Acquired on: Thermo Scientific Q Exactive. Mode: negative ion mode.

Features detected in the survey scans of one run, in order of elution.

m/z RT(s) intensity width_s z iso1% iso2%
218.905 788 1.7e5 8 - - -
98.987 788 1.2e5 7 - - -
257.845 788 1.2e5 6 - - -
492.879 788 1.1e5 8 - - -
648.900 788 8.7e4 7 - - -
528.950 788 8.5e4 7 - - -
95.952 788 8.4e4 10 - - -
232.883 788 7.8e4 8 - - -
254.949 788 6.8e4 8 - - -
292.895 788 6.1e4 6 - - -
470.897 788 5.7e4 7 - - -
180.942 788 5.1e4 7 - - -
100.960 788 4.9e4 6 - - -
120.938 788 4.5e4 8 - - -
271.938 788 4.4e4 6 - - -
136.953 788 4.2e4 10 - - -
110.025 788 4.0e4 148 - - -
135.895 789 2.1e5 14 - - -
197.885 789 1.8e5 8 - - -
98.924 789 9.7e4 7 - - -
434.826 789 7.0e4 6 - - -
612.829 789 6.7e4 7 - - -
330.842 789 6.2e4 7 - - -
122.022 789 5.8e4 27 - - -
152.918 789 4.6e4 11 - - -
218.914 789 3.9e4 7 - - -
456.808 791 1.8e5 8 - - -
156.927 791 1.2e5 7 - - -
294.831 791 1.1e5 7 - - -
175.937 791 1.0e5 7 - - -
194.891 791 9.3e4 7 - - -
317.828 791 9.2e4 6 - - -
320.828 791 9.1e4 8 - - -
198.881 791 9.0e4 7 - - -
132.900 791 9.0e4 14 - - -
318.827 791 8.7e4 8 - - -
478.790 791 7.5e4 10 - - -
576.757 791 7.3e4 7 - - -
314.829 791 7.0e4 8 - - -
176.933 791 6.9e4 7 - - -
143.916 791 6.9e4 20 - - -
141.056 791 5.1e4 244 - - -
125.036 791 4.6e4 268 - - -
159.103 791 4.6e4 119 - - -
319.828 791 4.5e4 7 - - -
198.884 791 4.5e4 7 - - -
316.827 791 4.3e4 6 - - -
322.830 791 4.3e4 4 - - -
129.050 791 4.0e4 88 - - -
270.925 792 3.4e5 6 - - -
343.898 792 2.2e5 4 - - -
216.854 792 2.2e5 7 - - -
238.891 792 1.7e5 13 - - -
358.841 792 1.3e5 11 - - -
357.950 792 1.2e5 13 - - -
218.942 792 1.0e5 7 - - -
116.969 792 8.8e4 26 - - -
316.890 792 3.7e4 7 - - -
217.976 794 3.8e5 6 - - -
196.903 794 2.4e5 13 - - -
285.002 794 2.3e5 9 - - -
173.986 794 2.3e5 6 - - -
200.945 794 2.2e5 17 - - -
155.976 794 2.1e5 6 - - -
100.934 794 2.0e5 6 - - -
273.883 794 1.9e5 7 - - -
116.921 794 1.9e5 7 - - -
196.904 794 1.7e5 7 - - -
88.988 794 1.7e5 16 - - -
161.914 794 1.7e5 7 - - -
132.923 794 1.6e5 6 - - -
260.873 794 1.3e5 9 - - -
237.953 794 1.2e5 11 - - -
166.015 794 1.0e5 30 - - -
113.926 794 8.7e4 7 - - -
158.939 794 8.2e4 28 - - -
100.926 794 7.0e4 18 - - -
137.892 794 6.9e4 14 - - -
122.025 794 6.8e4 47 - - -
274.880 794 6.7e4 6 - - -
136.893 794 5.1e4 14 - - -
379.932 794 4.9e4 9 - - -
189.040 794 4.7e4 7 - - -
341.986 794 4.3e4 9 - - -
97.931 794 4.0e4 43 - - -
265.011 794 4.0e4 7 - - -
197.903 794 3.7e4 9 - - -
234.959 794 3.6e4 11 - - -
165.019 795 1.6e5 57 - - -
259.982 795 1.2e5 9 - - -
127.051 795 8.5e4 11 - - -
214.039 795 6.0e4 7 - - -
175.061 795 5.7e4 17 - - -
379.041 795 4.9e4 7 - - -
401.023 795 4.9e4 7 - - -
205.072 795 4.6e4 11 - - -
282.949 795 4.1e4 9 - - -
247.069 795 3.9e4 26 - - -
401.914 795 3.6e4 6 - - -
191.056 795 3.5e4 58 - - -
259.091 796 2.7e5 9 - - -
140.964 796 1.1e5 45 - - -
130.040 796 8.5e4 57 - - -
221.053 796 8.2e4 19 - - -
137.024 796 7.5e4 206 - - -
304.135 798 2.5e5 11 - - -
103.040 798 2.2e5 304 - - -
292.017 798 1.5e5 19 - - -
203.029 798 1.4e5 20 - - -
156.028 798 9.8e4 10 - - -
222.036 798 8.3e4 14 - - -
249.987 798 6.1e4 11 - - -
245.997 798 4.3e4 16 - - -
286.102 798 4.0e4 6 - - -
143.071 799 1.8e5 325 - - -
118.092 799 1.7e5 14 - - -
115.004 799 4.3e4 57 - - -
104.001 801 1.5e5 20 - - -
223.985 802 1.0e5 17 - - -
114.020 802 6.5e4 233 - - -
267.058 802 5.1e4 13 - - -
289.040 802 3.8e4 13 - - -
145.070 802 3.6e4 53 - - -
108.029 802 3.5e4 42 - - -
159.971 804 6.4e4 20 - - -
320.048 804 5.5e4 19 - - -
166.036 804 5.0e4 14 - - -
245.967 804 4.6e4 20 - - -
186.038 805 3.8e5 24 - - -
203.961 805 5.5e4 22 - - -
372.992 805 3.6e4 13 - - -
351.010 805 3.4e4 13 - - -
189.013 806 3.8e5 14 - - -
290.119 806 3.4e5 14 - - -
133.014 806 2.1e5 46 - - -
188.018 806 8.2e4 26 - - -
253.042 806 7.5e4 13 - - -
279.998 806 5.7e4 16 - - -
105.032 806 5.3e4 17 - - -
268.042 806 4.9e4 19 - - -
219.976 806 3.9e4 13 - - -
202.004 806 3.7e4 19 - - -
278.001 808 3.2e5 46 - - -
104.002 808 2.2e5 10 - - -
208.020 808 1.8e5 22 - - -
234.976 808 1.7e5 120 - - -
144.028 808 1.7e5 26 - - -
275.024 808 6.8e4 13 - - -
159.993 808 4.2e4 17 - - -
123.989 808 3.9e4 43 - - -
214.049 809 3.0e5 7 - - -
160.893 809 1.5e5 19 - - -
239.872 809 9.5e4 14 - - -
231.982 809 9.4e4 30 - - -
164.895 809 9.2e4 16 - - -
236.871 809 8.2e4 17 - - -
300.193 809 4.8e4 19 - - -
200.023 809 4.0e4 22 - - -
101.024 811 3.1e5 326 - - -
240.871 811 2.3e5 14 - - -
132.982 811 2.2e5 104 - - -
162.893 811 2.2e5 19 - - -
90.971 811 1.9e5 43 - - -
159.894 811 1.4e5 20 - - -
156.895 811 1.4e5 17 - - -
237.871 811 1.4e5 17 - - -
242.873 811 8.4e4 14 - - -
158.893 811 7.8e4 19 - - -
346.056 811 5.4e4 14 - - -
248.013 811 5.3e4 30 - - -
102.020 811 5.1e4 47 - - -
204.904 811 3.8e4 23 - - -
316.117 812 3.3e5 7 - - -
242.080 812 1.8e5 6 - - -
238.870 812 1.5e5 19 - - -
234.872 812 1.4e5 17 - - -
161.894 812 9.0e4 19 - - -
126.031 812 7.4e4 174 - - -
171.006 812 5.9e4 9 - - -
165.050 814 4.5e4 316 - - -
194.819 815 7.6e4 14 - - -
118.927 817 2.3e5 14 - - -
314.931 817 1.1e5 20 1 18 -
116.035 817 8.4e4 50 - - -
194.994 817 6.8e4 10 - - -
350.861 817 4.5e4 17 - - -
284.920 817 3.8e4 11 - - -
256.996 817 3.5e4 52 - - -
226.103 818 5.6e4 103 - - -
284.099 828 2.2e5 9 - - -
278.982 828 1.8e5 9 - - -
260.999 828 1.5e5 28 - - -
298.115 828 1.1e5 9 - - -
99.009 828 8.1e4 29 - - -
97.029 828 4.1e4 16 - - -
161.046 830 4.1e5 9 1 6 -
215.033 830 9.9e4 9 - - -
125.024 830 9.1e4 10 - - -
261.059 830 9.0e4 10 - - -
141.071 830 8.8e4 52 - - -
201.038 830 7.4e4 9 - - -
130.135 830 7.3e4 43 - - -
116.112 830 5.0e4 70 - - -
283.030 830 4.1e4 9 - - -
263.039 830 3.5e4 6 - - -
217.030 830 3.5e4 6 - - -
95.010 831 6.9e4 22 - - -
96.977 835 1.8e5 36 - - -
130.040 835 6.5e4 25 - - -
251.076 835 5.7e4 13 - - -
229.094 837 3.2e5 10 - - -
352.146 837 3.0e5 12 - - -
415.142 837 2.4e5 9 - - -
435.153 837 1.8e5 12 - - -
412.167 837 1.6e5 12 - - -
335.139 837 1.3e5 12 - - -
389.126 837 1.3e5 10 - - -
458.192 837 1.1e5 12 - - -
375.132 837 7.8e4 12 - - -
472.208 837 7.0e4 12 - - -
471.085 837 5.3e4 12 - - -
391.124 837 4.6e4 9 - - -
355.154 837 4.2e4 10 - - -
453.075 837 3.7e4 9 - - -
434.149 837 3.6e4 9 - - -
228.090 837 3.6e4 12 - - -
291.122 837 3.5e4 13 - - -
495.174 838 5.1e4 13 - - -
311.097 838 5.1e4 13 - - -
156.999 846 9.8e4 42 - - -
156.944 846 5.0e4 99 - - -
208.935 847 4.6e4 86 - - -
94.951 850 1.1e5 28 - - -
121.014 859 6.2e4 52 - - -
156.999 862 9.0e4 6 - - -
313.172 865 1.7e5 13 - - -
198.954 866 7.5e4 121 - - -
95.010 868 1.1e5 60 - - -
156.999 868 9.5e4 7 - - -
141.070 869 8.4e4 32 - - -
130.134 870 5.0e4 38 - - -
94.951 878 1.1e5 47 - - -
140.963 878 8.6e4 54 - - -
137.028 878 4.0e4 118 - - -
154.940 878 3.5e4 75 - - -
121.014 882 6.6e4 15 - - -
156.999 887 9.5e4 6 - - -
232.979 890 1.6e5 121 - - -
121.014 890 7.0e4 13 - - -
341.178 891 1.2e5 18 - - -
340.924 891 4.2e4 99 - - -
106.041 896 2.7e5 62 - - -
174.955 896 9.0e4 115 - - -
141.070 896 8.5e4 19 - - -
107.036 896 3.8e4 70 - - -
232.925 897 1.4e5 107 - - -
258.921 899 4.3e4 109 - - -
196.994 900 2.4e5 122 - - -
121.014 900 6.2e4 6 - - -
173.957 901 1.4e5 107 1 17 -
313.172 902 1.5e5 18 - - -
156.999 902 1.0e5 14 - - -
336.899 902 4.7e4 91 - - -
201.020 902 3.7e4 107 - - -
154.940 902 3.5e4 8 - - -
144.975 903 6.8e4 120 - - -
100.986 903 1.2e5 136 - - -
254.961 903 5.7e4 105 - - -
95.011 905 1.1e5 5 - - -
155.947 905 8.2e4 104 - - -
94.951 905 1.1e5 15 - - -
130.040 905 4.5e4 18 - - -
95.010 907 1.1e5 36 - - -
141.070 907 8.9e4 24 - - -
130.135 907 4.7e4 17 - - -
178.984 907 3.8e4 105 - - -
121.014 909 6.4e4 12 - - -
156.999 910 8.8e4 5 - - -
280.958 912 4.6e4 110 - - -
176.984 912 1.3e5 122 - - -
194.940 912 4.9e4 111 - - -
154.940 914 3.5e4 31 - - -
156.999 915 1.0e5 4 - - -
276.932 916 4.7e4 110 - - -
134.973 918 6.7e4 108 - - -
121.014 918 5.9e4 22 - - -
96.985 920 6.4e4 158 - - -
156.999 920 9.9e4 11 - - -
94.951 921 1.0e5 11 - - -
140.963 921 8.5e4 4 - - -
180.038 926 3.6e4 199 - - -
130.040 927 4.7e4 31 - - -
116.934 928 3.6e4 109 - - -
162.960 928 1.9e5 115 - - -
101.981 928 8.6e4 44 - - -
207.945 929 3.5e4 43 - - -
140.964 931 9.4e4 12 - - -
181.010 935 3.3e5 162 - - -
95.010 937 9.4e4 11 - - -
156.999 937 9.3e4 5 - - -
270.943 937 9.3e4 112 - - -
204.971 938 2.2e5 114 - - -
228.932 938 1.3e5 110 - - -
99.009 938 4.2e4 5 - - -
246.981 939 1.4e5 115 - - -
145.971 939 5.7e4 45 - - -
286.974 939 5.5e4 110 - - -
294.904 939 3.8e4 107 - - -
188.939 940 1.0e5 111 - - -
94.951 940 8.7e4 13 - - -
310.935 940 3.9e4 99 - - -
328.985 940 3.5e4 113 - - -
156.999 940 9.3e4 3 - - -
143.991 942 1.5e5 46 - - -
141.071 943 9.7e4 23 - - -
140.963 944 9.5e4 12 - - -
223.020 947 1.3e5 164 - - -
121.014 947 4.3e4 8 - - -
116.035 949 5.2e4 3 - - -
140.964 953 8.6e4 4 - - -
116.035 953 5.5e4 5 - - -
130.040 953 4.8e4 4 - - -
123.989 953 4.4e4 52 - - -
161.914 954 6.8e4 22 - - -
313.931 955 1.3e5 54 - - -
237.950 955 7.6e4 11 - - -
247.990 955 4.6e4 16 - - -
95.010 955 8.0e4 9 - - -
130.134 955 4.7e4 20 - - -
130.135 956 3.5e4 9 - - -
260.976 957 1.1e5 35 - - -
282.958 957 9.6e4 21 - - -
97.000 957 9.1e4 7 - - -
278.932 957 5.1e4 25 - - -
116.035 958 6.1e4 4 - - -
133.014 958 1.1e5 47 - - -
200.955 958 5.3e4 32 - - -
223.138 958 3.7e4 18 - - -
96.960 959 3.9e5 4 - - -
96.976 959 1.2e5 126 - - -
114.936 960 6.9e4 127 - - -
256.950 962 3.7e4 56 - - -
222.135 962 3.9e5 20 - - -
141.070 962 6.8e4 12 - - -
260.893 962 4.7e4 34 - - -
98.972 963 9.3e4 39 - - -
121.014 963 4.9e4 12 - - -
88.988 966 7.6e4 56 - - -
181.947 966 7.5e4 56 - - -
96.939 968 2.0e5 4 - - -
94.951 968 7.1e4 7 - - -
78.937 968 6.7e4 6 - - -
95.011 968 6.3e4 6 - - -
140.964 968 6.0e4 7 - - -
141.071 968 5.4e4 6 - - -
130.041 968 4.0e4 9 - - -
130.135 968 3.8e4 6 - - -
97.000 970 2.1e5 8 - - -
198.918 970 1.2e5 44 - - -
78.981 970 7.1e4 7 - - -
298.932 971 7.5e4 53 - - -
111.009 972 5.9e4 53 - - -
122.025 972 4.6e4 22 - - -
96.939 973 2.4e5 6 - - -
78.936 973 8.4e4 9 - - -
238.911 974 4.6e4 48 - - -
141.071 974 5.7e4 4 - - -
77.015 976 1.3e5 86 - - -
336.888 976 1.1e5 43 - - -
276.895 976 1.0e5 47 - - -
356.862 976 9.5e4 40 - - -
121.031 976 6.3e4 10 - - -
159.965 976 1.4e5 44 - - -
254.959 976 4.2e4 46 - - -
272.924 976 4.1e4 36 - - -
216.929 977 4.2e5 46 - - -
434.864 977 4.6e4 36 - - -
476.821 977 3.5e4 18 - - -
454.839 978 5.1e4 37 - - -
197.895 979 1.3e5 36 - - -
198.893 979 3.7e4 35 - - -
97.000 979 2.6e5 7 - - -
278.950 979 4.4e4 37 - - -
155.063 979 4.1e4 8 - - -
176.936 980 3.5e5 41 - - -
292.924 980 1.0e5 36 - - -
95.010 980 8.6e4 6 - - -
94.951 980 9.1e4 6 - - -
396.854 980 5.3e4 42 - - -
96.985 980 4.8e4 2 - - -
314.906 981 1.8e5 42 - - -
122.025 981 4.1e4 4 - - -
98.974 982 1.3e5 59 - - -
178.884 982 1.3e5 38 - - -
95.010 983 1.0e5 10 - - -
334.880 983 8.7e4 33 - - -
78.981 983 8.6e4 9 - - -
412.883 984 6.2e4 36 - - -
394.847 984 3.7e4 30 - - -
116.035 985 6.1e4 36 - - -
